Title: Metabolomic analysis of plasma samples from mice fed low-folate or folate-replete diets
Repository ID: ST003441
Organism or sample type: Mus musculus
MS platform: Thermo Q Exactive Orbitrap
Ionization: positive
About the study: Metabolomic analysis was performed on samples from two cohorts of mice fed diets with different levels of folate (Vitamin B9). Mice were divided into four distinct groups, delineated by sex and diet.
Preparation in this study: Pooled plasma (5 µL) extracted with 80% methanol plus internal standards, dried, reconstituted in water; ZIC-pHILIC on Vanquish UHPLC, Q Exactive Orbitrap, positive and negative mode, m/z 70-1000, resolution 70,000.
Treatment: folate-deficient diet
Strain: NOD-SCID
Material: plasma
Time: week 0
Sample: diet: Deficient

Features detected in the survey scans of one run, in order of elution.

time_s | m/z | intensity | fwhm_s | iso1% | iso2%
596 | 133.097 | 1.1e6 | 12 | - | -
596 | 744.535 | 5.8e5 | 12 | - | -
596 | 751.495 | 5.3e5 | 20 | - | -
596 | 107.065 | 3.8e5 | 9 | - | -
596 | 392.287 | 3.7e5 | 390 | - | -
596 | 712.967 | 3.6e5 | 8 | - | -
596 | 153.063 | 3.5e5 | 12 | - | -
596 | 716.949 | 3.1e5 | 13 | - | -
596 | 215.114 | 3.0e5 | 8 | - | -
596 | 254.080 | 2.6e5 | 8 | - | -
597 | 70.065 | 1.4e6 | 13 | - | -
597 | 177.100 | 1.2e6 | 12 | - | -
597 | 387.190 | 9.6e5 | 12 | - | -
597 | 351.198 | 9.4e5 | 8 | - | -
597 | 200.103 | 8.4e5 | 14 | - | -
597 | 652.168 | 6.7e5 | 6 | - | -
597 | 714.423 | 6.4e5 | 9 | - | -
597 | 249.108 | 6.1e5 | 12 | - | -
597 | 373.168 | 6.0e5 | 7 | - | -
597 | 652.300 | 5.0e5 | 20 | - | -
597 | 683.270 | 4.7e5 | 21 | - | -
597 | 158.093 | 4.5e5 | 13 | - | -
597 | 262.050 | 3.6e5 | 21 | - | -
597 | 395.149 | 3.6e5 | 6 | - | -
597 | 332.192 | 2.8e5 | 8 | - | -
597 | 653.739 | 2.7e5 | 11 | - | -
597 | 86.060 | 2.4e5 | 67 | - | -
597 | 820.866 | 1.9e5 | 9 | - | -
598 | 220.067 | 1.3e6 | 12 | - | -
598 | 141.066 | 1.1e6 | 12 | - | -
598 | 160.074 | 9.6e5 | 12 | - | -
598 | 130.097 | 8.9e5 | 13 | - | -
598 | 653.649 | 6.1e5 | 19 | - | -
598 | 744.822 | 5.1e5 | 16 | - | -
598 | 181.058 | 4.6e5 | 11 | - | -
598 | 205.082 | 3.5e5 | 12 | - | -
598 | 395.162 | 3.2e5 | 5 | - | -
598 | 199.082 | 2.8e5 | 11 | - | -
598 | 152.128 | 2.3e5 | 33 | - | -
598 | 236.041 | 2.3e5 | 6 | - | -
